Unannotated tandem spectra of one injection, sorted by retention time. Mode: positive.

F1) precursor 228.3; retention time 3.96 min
<pre>
80.1 <9>
93.2 <7>
95.2 <19>
119.2 <11>
122.2 <100>
133.2 <8>
136.2 <17>
150.2 <13>
154.2 <6>
154.3 <12>
182.3 <69>
210.4 <9>
228.3 <48>
228.4 <43>
</pre>

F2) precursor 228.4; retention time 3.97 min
<pre>
80.1 <8>
95.2 <19>
119.2 <11>
122.2 <100>
133.2 <8>
136.2 <16>
150.2 <11>
154.2 <6>
154.3 <12>
182.3 <67>
210.4 <9>
228.3 <6>
228.3 <50>
228.4 <43>
</pre>

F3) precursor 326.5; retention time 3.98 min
<pre>
88.1 <63>
99.1 <19>
203.3 <11>
227.4 <9>
248.4 <9>
252.4 <9>
266.4 <11>
308.4 <8>
308.5 <12>
326.4 <11>
326.5 <39>
326.5 <93>
326.5 <100>
326.6 <28>
</pre>

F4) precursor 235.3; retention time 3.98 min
<pre>
130.2 <27>
132.2 <22>
143.3 <2>
157.2 <19>
158.2 <62>
175.3 <100>
177.3 <2>
186.2 <4>
217.3 <9>
217.3 <2>
218.3 <7>
235.3 <35>
235.4 <9>
235.4 <5>
</pre>

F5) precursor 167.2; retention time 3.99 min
<pre>
57.0 <8>
57.1 <5>
79.1 <5>
85.0 <100>
93.2 <6>
103.1 <23>
107.2 <8>
121.1 <10>
126.1 <5>
139.2 <5>
149.2 <4>
167.2 <7>
167.2 <9>
167.3 <5>
</pre>

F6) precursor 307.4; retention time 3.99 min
<pre>
71.1 <6>
113.2 <13>
115.2 <9>
173.5 <6>
229.3 <7>
247.4 <9>
257.3 <23>
275.4 <69>
289.4 <8>
289.4 <8>
290.4 <5>
307.4 <100>
307.5 <53>
307.5 <13>
</pre>

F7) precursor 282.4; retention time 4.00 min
<pre>
84.1 <5>
130.2 <8>
176.3 <8>
204.3 <12>
208.3 <5>
232.3 <6>
236.4 <8>
241.4 <8>
250.4 <5>
264.4 <32>
264.4 <12>
282.4 <33>
282.4 <100>
282.5 <17>
</pre>

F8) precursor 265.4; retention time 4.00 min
<pre>
120.2 <10>
174.3 <6>
203.3 <7>
205.3 <5>
219.3 <8>
219.4 <28>
233.3 <8>
237.4 <12>
247.4 <26>
247.4 <65>
248.3 <5>
248.4 <5>
265.4 <82>
265.4 <100>
</pre>

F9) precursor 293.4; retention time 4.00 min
<pre>
161.3 <39>
161.3 <67>
173.5 <40>
190.3 <38>
221.3 <50>
235.3 <49>
236.3 <38>
249.4 <62>
250.4 <38>
263.4 <53>
277.4 <100>
277.4 <66>
278.4 <57>
278.4 <94>
</pre>

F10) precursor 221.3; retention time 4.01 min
<pre>
58.1 <7>
89.1 <6>
102.2 <6>
120.2 <22>
146.2 <14>
175.3 <12>
180.3 <6>
188.3 <10>
189.3 <21>
203.3 <100>
221.3 <5>
221.3 <11>
221.3 <64>
221.4 <22>
</pre>

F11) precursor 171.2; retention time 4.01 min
<pre>
55.1 <11>
55.1 <7>
67.1 <7>
72.1 <13>
83.1 <24>
83.2 <3>
89.2 <10>
93.2 <3>
97.1 <6>
111.2 <100>
130.1 <3>
139.2 <6>
143.2 <5>
171.3 <13>
</pre>

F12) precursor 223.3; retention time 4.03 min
<pre>
88.1 <36>
94.2 <48>
102.2 <26>
113.1 <43>
114.1 <41>
118.2 <50>
120.2 <28>
136.2 <100>
146.2 <66>
160.1 <20>
174.2 <40>
206.3 <25>
223.3 <18>
223.4 <43>
</pre>

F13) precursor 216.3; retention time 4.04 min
<pre>
56.1 <6>
84.1 <73>
98.2 <21>
100.2 <7>
115.1 <17>
116.2 <43>
123.2 <6>
126.2 <4>
144.2 <100>
151.2 <7>
158.2 <18>
176.3 <11>
177.1 <22>
186.3 <8>
</pre>

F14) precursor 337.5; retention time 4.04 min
<pre>
161.3 <7>
247.4 <5>
261.4 <6>
263.4 <3>
275.4 <8>
277.4 <3>
287.4 <2>
293.4 <3>
305.4 <14>
319.4 <14>
320.4 <3>
337.5 <100>
337.5 <27>
337.6 <8>
</pre>

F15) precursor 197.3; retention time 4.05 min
<pre>
55.1 <42>
79.1 <41>
81.2 <26>
95.1 <18>
95.2 <17>
105.2 <27>
107.2 <23>
109.2 <40>
123.2 <46>
137.2 <72>
151.2 <100>
169.3 <41>
179.2 <36>
197.3 <16>
</pre>

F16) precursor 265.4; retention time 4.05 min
<pre>
72.2 <4>
164.3 <2>
173.5 <2>
177.3 <5>
178.3 <3>
204.3 <2>
219.4 <46>
233.3 <2>
233.4 <2>
247.4 <3>
247.4 <81>
248.4 <2>
265.4 <14>
265.4 <100>
</pre>

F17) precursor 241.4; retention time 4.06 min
<pre>
70.1 <56>
84.1 <77>
108.2 <13>
130.2 <100>
142.2 <12>
160.1 <11>
173.5 <11>
181.3 <28>
182.3 <28>
209.3 <18>
223.3 <11>
241.3 <12>
241.4 <32>
241.4 <24>
</pre>

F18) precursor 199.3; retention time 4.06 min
<pre>
71.1 <28>
74.2 <16>
79.1 <7>
93.2 <11>
99.1 <90>
105.1 <26>
115.1 <11>
121.2 <9>
135.2 <21>
139.2 <9>
163.2 <22>
170.2 <50>
181.3 <14>
199.3 <100>
</pre>

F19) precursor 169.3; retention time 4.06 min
<pre>
55.1 <100>
79.1 <66>
81.2 <22>
91.1 <14>
95.1 <18>
95.2 <21>
105.2 <31>
107.2 <17>
109.2 <50>
123.2 <40>
128.1 <15>
133.2 <18>
151.2 <47>
169.3 <23>
</pre>

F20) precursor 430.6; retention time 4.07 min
<pre>
70.1 <76>
126.2 <30>
173.5 <58>
233.3 <39>
331.4 <33>
349.4 <30>
377.5 <60>
386.5 <100>
395.5 <62>
395.5 <80>
413.6 <33>
414.5 <51>
430.6 <40>
430.6 <49>
</pre>

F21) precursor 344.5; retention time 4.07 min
<pre>
70.1 <20>
86.2 <36>
130.2 <27>
163.2 <11>
263.4 <17>
281.4 <14>
309.4 <20>
309.4 <15>
326.4 <12>
327.4 <12>
344.5 <21>
344.5 <14>
344.5 <100>
344.6 <14>
</pre>

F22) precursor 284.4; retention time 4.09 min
<pre>
149.1 <11>
173.5 <17>
196.3 <23>
210.4 <11>
224.3 <11>
266.4 <13>
266.4 <12>
267.4 <11>
284.4 <19>
284.4 <14>
284.4 <32>
284.4 <29>
284.5 <100>
284.6 <26>
</pre>

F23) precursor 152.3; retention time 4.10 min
<pre>
79.1 <6>
88.1 <6>
88.1 <5>
90.6 <4>
99.6 <5>
109.2 <24>
110.2 <7>
111.2 <5>
111.2 <4>
124.2 <4>
134.2 <4>
152.2 <5>
152.2 <20>
152.3 <100>
</pre>

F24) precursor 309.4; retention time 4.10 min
<pre>
59.1 <11>
173.5 <6>
215.3 <4>
231.3 <7>
233.4 <9>
263.4 <4>
264.4 <5>
273.4 <6>
277.4 <7>
291.4 <7>
291.4 <18>
292.4 <7>
309.5 <100>
309.5 <26>
</pre>

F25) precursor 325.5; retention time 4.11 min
<pre>
108.2 <14>
124.2 <14>
136.2 <100>
153.3 <77>
155.2 <19>
218.3 <23>
278.4 <57>
280.4 <16>
307.4 <23>
307.5 <13>
308.4 <23>
325.5 <42>
325.5 <81>
325.5 <44>
</pre>

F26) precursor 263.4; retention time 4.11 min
<pre>
173.5 <6>
202.3 <7>
203.3 <4>
203.3 <5>
217.3 <15>
230.3 <7>
231.3 <3>
231.3 <8>
245.3 <11>
245.4 <67>
246.4 <6>
263.4 <20>
263.4 <100>
263.4 <13>
</pre>

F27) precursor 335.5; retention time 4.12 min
<pre>
173.5 <9>
243.4 <7>
257.4 <7>
275.4 <5>
289.4 <8>
294.4 <4>
303.4 <14>
317.4 <6>
317.5 <28>
318.4 <4>
318.4 <7>
335.5 <24>
335.5 <100>
335.5 <26>
</pre>

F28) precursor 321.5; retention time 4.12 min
<pre>
229.3 <3>
243.4 <4>
261.4 <3>
271.4 <4>
275.4 <4>
277.4 <5>
280.4 <4>
289.4 <8>
303.4 <28>
304.4 <3>
321.4 <4>
321.5 <100>
321.5 <29>
321.5 <4>
</pre>

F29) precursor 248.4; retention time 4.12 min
<pre>
85.0 <4>
100.2 <15>
131.2 <6>
149.2 <6>
173.5 <5>
174.2 <3>
174.3 <8>
190.3 <10>
230.4 <6>
231.3 <5>
248.3 <4>
248.4 <31>
248.4 <100>
248.4 <11>
</pre>

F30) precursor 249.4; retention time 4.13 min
<pre>
85.0 <22>
100.2 <8>
173.5 <11>
189.3 <14>
203.3 <8>
205.3 <8>
217.3 <39>
231.3 <20>
231.3 <35>
231.4 <25>
232.3 <7>
249.3 <16>
249.4 <88>
249.4 <100>
</pre>

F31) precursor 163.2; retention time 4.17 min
<pre>
91.1 <3>
93.1 <2>
95.1 <1>
105.1 <12>
117.2 <1>
118.2 <8>
135.2 <2>
135.2 <3>
136.2 <8>
145.2 <8>
148.2 <17>
163.2 <100>
163.3 <3>
163.3 <4>
</pre>

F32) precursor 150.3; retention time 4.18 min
<pre>
91.1 <100>
119.2 <22>
150.3 <13>
</pre>

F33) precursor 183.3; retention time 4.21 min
<pre>
71.1 <33>
81.2 <13>
95.2 <18>
97.2 <19>
99.1 <100>
114.1 <23>
123.2 <32>
125.2 <24>
127.2 <16>
132.1 <13>
137.2 <16>
155.3 <25>
165.3 <27>
183.3 <60>
</pre>

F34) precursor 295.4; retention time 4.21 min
<pre>
84.1 <20>
102.2 <15>
120.2 <100>
166.3 <57>
177.3 <15>
221.3 <38>
232.3 <12>
235.3 <23>
251.4 <14>
277.4 <20>
278.4 <13>
295.4 <94>
295.5 <69>
295.5 <14>
</pre>

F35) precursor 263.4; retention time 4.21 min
<pre>
129.2 <2>
202.3 <3>
203.3 <4>
203.3 <13>
217.3 <9>
230.3 <4>
231.3 <3>
231.3 <45>
245.3 <3>
245.4 <45>
263.4 <15>
263.4 <100>
263.4 <3>
263.4 <3>
</pre>

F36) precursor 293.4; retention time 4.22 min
<pre>
73.1 <7>
149.2 <8>
173.5 <7>
215.3 <8>
231.3 <5>
233.4 <6>
243.4 <11>
261.4 <11>
275.4 <6>
275.4 <21>
276.4 <6>
293.4 <13>
293.4 <100>
293.5 <14>
</pre>

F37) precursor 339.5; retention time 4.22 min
<pre>
173.5 <9>
262.4 <8>
279.4 <6>
280.4 <6>
280.4 <6>
289.4 <6>
293.4 <6>
303.4 <19>
307.4 <15>
321.5 <34>
322.4 <18>
339.5 <100>
339.5 <64>
339.6 <12>
</pre>

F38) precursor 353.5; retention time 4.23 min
<pre>
139.2 <7>
217.3 <5>
219.3 <16>
290.4 <5>
292.4 <10>
335.4 <5>
335.5 <9>
335.5 <5>
336.4 <9>
336.5 <6>
353.4 <14>
353.5 <15>
353.5 <100>
353.6 <16>
</pre>

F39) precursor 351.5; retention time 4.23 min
<pre>
162.2 <8>
173.5 <11>
205.3 <9>
241.3 <9>
301.4 <18>
310.4 <16>
319.4 <14>
333.4 <8>
333.5 <29>
334.5 <9>
351.5 <15>
351.5 <100>
351.5 <57>
351.6 <8>
</pre>

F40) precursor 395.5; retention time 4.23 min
<pre>
173.5 <8>
317.4 <8>
318.4 <12>
332.4 <8>
335.5 <10>
361.5 <10>
363.5 <12>
377.5 <26>
377.5 <13>
378.5 <15>
379.5 <13>
395.5 <52>
395.6 <100>
395.6 <27>
</pre>

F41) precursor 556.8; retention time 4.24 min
<pre>
83.1 <8>
116.2 <4>
124.2 <16>
138.2 <4>
142.2 <4>
160.3 <11>
173.5 <22>
174.3 <100>
175.3 <9>
352.5 <8>
366.6 <5>
521.7 <6>
539.7 <4>
556.8 <12>
</pre>

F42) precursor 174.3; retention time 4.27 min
<pre>
55.1 <58>
69.1 <34>
83.2 <72>
86.2 <19>
93.2 <21>
100.2 <39>
111.2 <63>
128.2 <49>
139.2 <100>
146.2 <20>
156.3 <90>
174.2 <99>
174.3 <20>
174.3 <42>
</pre>

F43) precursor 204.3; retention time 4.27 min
<pre>
56.1 <7>
87.1 <6>
95.2 <16>
98.2 <10>
109.2 <9>
109.2 <6>
126.2 <5>
137.2 <9>
158.2 <100>
162.3 <7>
204.3 <11>
204.3 <9>
204.3 <5>
204.3 <36>
</pre>

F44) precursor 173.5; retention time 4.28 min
<pre>
55.1 <61>
69.1 <60>
83.2 <83>
93.2 <21>
100.2 <68>
111.2 <74>
121.2 <19>
128.2 <59>
138.2 <23>
139.2 <100>
146.2 <21>
156.3 <98>
157.2 <22>
173.3 <19>
</pre>

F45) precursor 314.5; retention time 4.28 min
<pre>
87.1 <28>
89.1 <63>
103.1 <100>
131.2 <19>
133.2 <31>
147.2 <10>
149.2 <13>
175.3 <11>
177.3 <13>
240.4 <21>
251.4 <15>
297.4 <54>
314.5 <14>
314.5 <51>
</pre>

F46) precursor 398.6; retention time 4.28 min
<pre>
173.5 <12>
317.4 <15>
335.4 <12>
345.4 <7>
362.5 <15>
363.5 <16>
363.5 <8>
380.5 <14>
380.5 <53>
381.5 <22>
382.5 <9>
398.5 <20>
398.6 <100>
398.6 <14>
</pre>

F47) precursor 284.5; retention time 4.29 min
<pre>
59.1 <3>
176.3 <5>
192.3 <5>
210.4 <12>
234.4 <6>
252.4 <4>
266.4 <5>
284.4 <5>
284.4 <3>
284.4 <8>
284.4 <10>
284.5 <100>
284.5 <3>
284.6 <7>
</pre>

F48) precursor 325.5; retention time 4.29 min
<pre>
84.1 <14>
119.2 <15>
136.2 <85>
137.2 <34>
153.3 <19>
179.2 <51>
196.3 <56>
278.4 <23>
307.4 <13>
307.5 <18>
308.4 <21>
325.5 <60>
325.5 <100>
325.5 <26>
</pre>

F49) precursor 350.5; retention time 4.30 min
<pre>
246.4 <29>
275.4 <47>
290.5 <32>
292.4 <30>
303.4 <42>
307.4 <50>
320.4 <36>
321.4 <41>
321.5 <56>
334.5 <45>
334.5 <37>
335.5 <100>
335.5 <92>
336.4 <30>
</pre>

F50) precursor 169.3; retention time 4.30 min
<pre>
55.1 <8>
67.1 <7>
71.1 <19>
81.2 <36>
85.1 <16>
95.1 <8>
95.2 <8>
99.1 <28>
109.2 <38>
123.2 <20>
127.2 <100>
141.2 <25>
151.2 <26>
169.3 <82>
</pre>

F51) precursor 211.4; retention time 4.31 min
<pre>
79.1 <7>
81.2 <15>
93.2 <8>
95.2 <16>
101.1 <12>
107.2 <9>
109.2 <6>
115.2 <6>
121.2 <11>
124.2 <6>
135.2 <12>
138.2 <14>
141.2 <8>
211.4 <100>
</pre>

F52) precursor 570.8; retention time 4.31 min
<pre>
83.1 <10>
116.2 <5>
124.2 <32>
127.2 <5>
138.2 <6>
142.2 <17>
167.2 <17>
174.3 <100>
175.3 <7>
187.2 <10>
211.3 <5>
392.6 <16>
535.7 <4>
553.7 <5>
</pre>

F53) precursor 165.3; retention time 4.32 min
<pre>
67.1 <34>
81.2 <17>
91.1 <18>
93.2 <16>
95.1 <16>
95.2 <20>
109.2 <32>
119.2 <41>
123.2 <28>
137.2 <71>
147.2 <28>
150.2 <24>
165.2 <100>
165.3 <54>
</pre>

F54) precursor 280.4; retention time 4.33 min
<pre>
113.1 <12>
136.2 <30>
160.2 <5>
178.2 <2>
188.2 <100>
189.2 <2>
206.3 <16>
216.3 <3>
220.3 <34>
248.3 <12>
262.4 <2>
280.4 <77>
280.4 <7>
280.5 <11>
</pre>

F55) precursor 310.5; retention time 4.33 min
<pre>
88.1 <15>
132.2 <5>
149.2 <5>
160.2 <5>
165.3 <5>
190.3 <5>
192.3 <11>
208.3 <4>
250.4 <15>
252.4 <5>
268.4 <4>
310.4 <4>
310.5 <100>
310.5 <26>
</pre>

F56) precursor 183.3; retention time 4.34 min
<pre>
71.1 <28>
81.2 <13>
93.2 <11>
95.2 <17>
97.2 <23>
99.1 <100>
114.1 <11>
123.2 <26>
125.2 <25>
127.2 <19>
137.2 <20>
155.3 <23>
165.3 <29>
183.3 <56>
</pre>

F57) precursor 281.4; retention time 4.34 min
<pre>
120.2 <73>
134.2 <24>
136.2 <14>
188.2 <29>
189.2 <56>
221.3 <20>
221.3 <12>
249.4 <12>
263.4 <20>
264.4 <23>
281.4 <63>
281.4 <100>
281.5 <15>
281.5 <14>
</pre>

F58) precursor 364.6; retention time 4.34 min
<pre>
124.2 <3>
169.2 <3>
319.4 <3>
323.4 <3>
333.4 <3>
333.5 <3>
346.5 <2>
346.5 <2>
347.5 <6>
347.5 <5>
364.5 <12>
364.5 <28>
364.6 <100>
364.6 <2>
</pre>

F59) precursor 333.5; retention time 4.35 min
<pre>
173.5 <3>
214.3 <4>
241.3 <20>
242.3 <8>
255.4 <5>
283.4 <6>
287.4 <6>
301.4 <8>
315.4 <100>
316.5 <10>
333.4 <4>
333.5 <51>
333.5 <12>
333.6 <3>
</pre>

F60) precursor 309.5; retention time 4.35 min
<pre>
59.1 <24>
88.1 <62>
149.2 <20>
165.3 <23>
192.3 <24>
208.3 <17>
250.4 <39>
252.4 <23>
277.4 <14>
291.4 <34>
292.4 <15>
309.4 <19>
309.5 <100>
309.5 <56>
</pre>

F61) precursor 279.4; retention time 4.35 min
<pre>
111.2 <41>
136.2 <19>
147.2 <88>
188.2 <80>
191.3 <23>
219.3 <25>
219.3 <41>
220.3 <28>
221.3 <29>
261.3 <17>
261.4 <22>
279.4 <100>
279.4 <64>
279.4 <25>
</pre>

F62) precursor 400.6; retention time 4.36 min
<pre>
89.1 <32>
133.2 <29>
173.5 <10>
239.4 <100>
321.4 <12>
321.5 <7>
331.4 <7>
339.4 <13>
349.4 <9>
349.5 <10>
367.5 <24>
367.5 <18>
385.5 <12>
385.5 <7>
</pre>

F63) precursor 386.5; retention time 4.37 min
<pre>
247.3 <30>
275.4 <30>
289.4 <39>
293.4 <38>
307.4 <42>
307.4 <54>
317.4 <44>
325.4 <62>
325.4 <40>
335.4 <36>
335.4 <63>
339.4 <36>
353.4 <66>
353.5 <100>
</pre>

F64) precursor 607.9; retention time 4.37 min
<pre>
84.1 <8>
173.5 <20>
196.3 <27>
279.4 <37>
307.4 <11>
350.5 <37>
351.5 <8>
447.7 <100>
448.7 <27>
576.8 <8>
589.9 <54>
590.9 <31>
607.9 <6>
607.9 <6>
</pre>

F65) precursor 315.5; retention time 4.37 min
<pre>
83.1 <9>
86.2 <9>
105.1 <10>
149.2 <40>
173.5 <15>
194.3 <26>
207.3 <9>
254.4 <21>
281.4 <13>
283.4 <14>
298.4 <11>
315.4 <32>
315.5 <33>
315.5 <100>
</pre>

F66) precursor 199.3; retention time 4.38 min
<pre>
56.0 <41>
73.0 <8>
81.2 <8>
91.0 <11>
115.1 <100>
126.1 <8>
136.1 <25>
138.1 <13>
140.2 <8>
154.1 <19>
157.2 <13>
159.1 <20>
173.5 <28>
177.1 <12>
</pre>

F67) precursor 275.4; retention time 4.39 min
<pre>
69.1 <5>
84.1 <51>
86.2 <100>
116.2 <5>
132.2 <65>
144.2 <28>
170.3 <4>
173.5 <2>
198.3 <9>
212.3 <6>
258.4 <15>
275.4 <2>
275.4 <6>
275.4 <21>
</pre>

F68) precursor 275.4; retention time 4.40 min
<pre>
69.1 <5>
84.1 <51>
86.2 <100>
116.2 <5>
132.2 <63>
144.2 <28>
170.3 <4>
198.3 <9>
212.3 <7>
257.4 <2>
258.4 <16>
275.4 <3>
275.4 <8>
275.4 <23>
</pre>

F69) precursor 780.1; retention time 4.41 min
<pre>
142.2 <21>
144.2 <13>
173.5 <20>
173.5 <100>
187.3 <49>
244.5 <11>
290.5 <25>
330.5 <24>
513.8 <13>
576.9 <40>
577.9 <11>
721.4 <13>
762.1 <18>
780.1 <21>
</pre>

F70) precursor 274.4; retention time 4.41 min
<pre>
84.1 <33>
86.2 <60>
111.2 <9>
132.2 <33>
144.2 <17>
211.3 <8>
238.4 <13>
239.3 <13>
241.4 <10>
256.4 <16>
258.4 <8>
274.4 <33>
274.4 <100>
274.5 <46>
</pre>

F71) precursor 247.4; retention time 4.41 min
<pre>
173.5 <3>
174.3 <2>
186.3 <2>
187.3 <2>
188.3 <2>
191.3 <2>
201.3 <18>
206.3 <4>
229.3 <2>
229.4 <29>
247.3 <2>
247.4 <13>
247.4 <100>
247.4 <3>
</pre>

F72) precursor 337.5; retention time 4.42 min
<pre>
169.2 <10>
173.5 <12>
232.3 <8>
246.4 <7>
263.4 <10>
287.4 <41>
291.4 <8>
305.4 <43>
305.5 <9>
319.4 <16>
320.4 <14>
337.5 <100>
337.5 <90>
337.6 <34>
</pre>

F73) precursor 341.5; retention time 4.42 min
<pre>
207.3 <4>
250.4 <3>
282.4 <20>
292.4 <2>
296.4 <3>
307.4 <4>
323.4 <3>
323.5 <3>
324.4 <5>
324.5 <3>
325.5 <3>
326.5 <3>
341.5 <100>
341.6 <13>
</pre>

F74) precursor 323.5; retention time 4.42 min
<pre>
120.2 <11>
207.3 <23>
246.4 <15>
273.4 <10>
274.4 <9>
291.4 <12>
292.4 <15>
305.4 <10>
305.5 <24>
306.4 <9>
323.4 <28>
323.5 <100>
323.5 <31>
323.6 <16>
</pre>

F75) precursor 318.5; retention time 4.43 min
<pre>
81.2 <1>
86.2 <2>
102.2 <2>
146.2 <1>
173.5 <1>
173.5 <2>
187.3 <5>
265.4 <2>
287.4 <3>
300.5 <2>
301.4 <2>
318.4 <5>
318.5 <23>
318.5 <100>
</pre>

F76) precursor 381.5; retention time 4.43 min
<pre>
120.2 <12>
136.2 <11>
278.4 <26>
346.5 <14>
347.5 <12>
359.4 <13>
363.5 <16>
363.5 <20>
364.5 <15>
364.5 <19>
365.5 <14>
381.5 <31>
381.5 <100>
381.6 <75>
</pre>

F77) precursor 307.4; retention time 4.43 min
<pre>
61.1 <8>
84.1 <39>
104.2 <62>
116.2 <11>
144.2 <14>
147.2 <56>
164.2 <100>
230.3 <8>
275.4 <8>
289.4 <9>
290.4 <13>
307.4 <35>
307.5 <30>
307.5 <6>
</pre>

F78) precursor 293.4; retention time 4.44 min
<pre>
70.1 <6>
130.2 <23>
136.2 <11>
173.5 <5>
215.3 <6>
233.4 <5>
243.4 <13>
261.4 <13>
275.4 <5>
275.4 <20>
276.4 <7>
293.4 <12>
293.4 <100>
293.5 <13>
</pre>

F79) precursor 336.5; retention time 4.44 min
<pre>
164.2 <7>
277.4 <7>
287.4 <33>
291.4 <7>
292.4 <7>
305.4 <37>
318.5 <7>
319.4 <23>
319.5 <7>
336.4 <23>
336.4 <7>
336.5 <34>
336.5 <100>
336.5 <98>
</pre>

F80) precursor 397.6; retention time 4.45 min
<pre>
173.5 <25>
317.4 <18>
320.4 <23>
348.5 <17>
362.5 <18>
363.5 <39>
363.5 <22>
365.5 <20>
379.5 <28>
380.5 <38>
381.5 <21>
381.5 <19>
397.6 <100>
397.6 <99>
</pre>

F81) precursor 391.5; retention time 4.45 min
<pre>
71.2 <11>
84.1 <10>
116.2 <14>
149.2 <100>
167.2 <15>
168.2 <45>
172.2 <20>
196.3 <38>
215.3 <14>
243.3 <26>
274.4 <11>
391.5 <24>
391.6 <22>
391.6 <11>
</pre>

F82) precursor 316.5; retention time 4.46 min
<pre>
62.1 <8>
81.2 <7>
82.2 <4>
84.2 <4>
102.2 <100>
103.2 <47>
115.2 <7>
116.2 <2>
123.2 <17>
124.2 <19>
128.2 <2>
129.2 <3>
173.5 <3>
185.4 <3>
</pre>

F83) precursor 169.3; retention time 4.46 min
<pre>
55.1 <6>
79.1 <6>
81.2 <25>
83.1 <7>
95.2 <6>
107.2 <6>
109.2 <100>
111.2 <70>
123.2 <28>
137.2 <9>
141.2 <7>
151.2 <32>
169.2 <36>
169.3 <16>
</pre>

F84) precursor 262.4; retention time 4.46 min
<pre>
91.1 <8>
163.2 <8>
164.3 <11>
189.3 <6>
203.3 <6>
203.3 <10>
205.3 <5>
230.4 <15>
231.3 <12>
245.4 <6>
262.4 <15>
262.4 <11>
262.4 <74>
262.4 <100>
</pre>

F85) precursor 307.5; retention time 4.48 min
<pre>
84.1 <28>
104.2 <52>
120.2 <9>
144.2 <11>
147.2 <44>
164.2 <69>
173.5 <8>
230.3 <9>
275.4 <9>
289.4 <15>
290.4 <13>
307.4 <42>
307.5 <100>
307.5 <23>
</pre>

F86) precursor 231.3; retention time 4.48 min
<pre>
55.1 <3>
72.2 <29>
123.2 <4>
132.2 <11>
139.2 <2>
173.5 <6>
187.3 <3>
188.3 <11>
203.3 <3>
216.3 <17>
231.3 <6>
231.3 <100>
231.4 <5>
231.4 <2>
</pre>

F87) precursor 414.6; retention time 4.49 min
<pre>
99.1 <22>
111.2 <14>
127.2 <18>
155.2 <19>
169.2 <100>
187.2 <30>
333.4 <14>
351.5 <15>
361.5 <21>
379.5 <26>
379.5 <25>
397.5 <21>
397.5 <18>
414.6 <16>
</pre>

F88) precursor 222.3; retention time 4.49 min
<pre>
58.1 <10>
112.1 <7>
147.2 <9>
162.3 <11>
175.2 <32>
176.2 <21>
176.3 <11>
185.8 <10>
190.3 <20>
204.3 <93>
222.3 <8>
222.3 <100>
222.4 <75>
222.4 <19>
</pre>

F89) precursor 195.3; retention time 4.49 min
<pre>
89.1 <51>
107.2 <12>
110.1 <20>
110.2 <13>
133.2 <17>
135.2 <13>
138.2 <73>
154.2 <14>
167.2 <17>
195.3 <18>
195.3 <100>
195.3 <15>
195.3 <16>
195.3 <27>
</pre>

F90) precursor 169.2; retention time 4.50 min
<pre>
55.1 <7>
79.1 <6>
81.2 <20>
83.1 <6>
95.1 <6>
95.2 <6>
107.2 <6>
109.2 <100>
111.2 <54>
123.2 <29>
141.2 <7>
151.2 <31>
169.2 <41>
169.3 <12>
</pre>

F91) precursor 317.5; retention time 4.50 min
<pre>
62.1 <7>
81.2 <5>
82.2 <3>
84.2 <3>
102.2 <100>
103.2 <44>
115.2 <6>
123.2 <17>
124.2 <17>
128.2 <4>
317.4 <3>
317.5 <16>
317.5 <11>
317.5 <96>
</pre>

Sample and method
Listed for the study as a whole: Synechococcus, environmental samples
Acquired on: Orbitrap ID-X
Preparation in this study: Solid-phase extraction (PPL) of marine DOM and algal extracts; LC-MS/MS on Orbitrap ID-X, positive mode, data-dependent MS2.
Run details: method: Orbitrap ID-X, positive mode, MS2; extract: PPL solid-phase extraction
Data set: DOM Interlab-LCMS 2021 - lab13
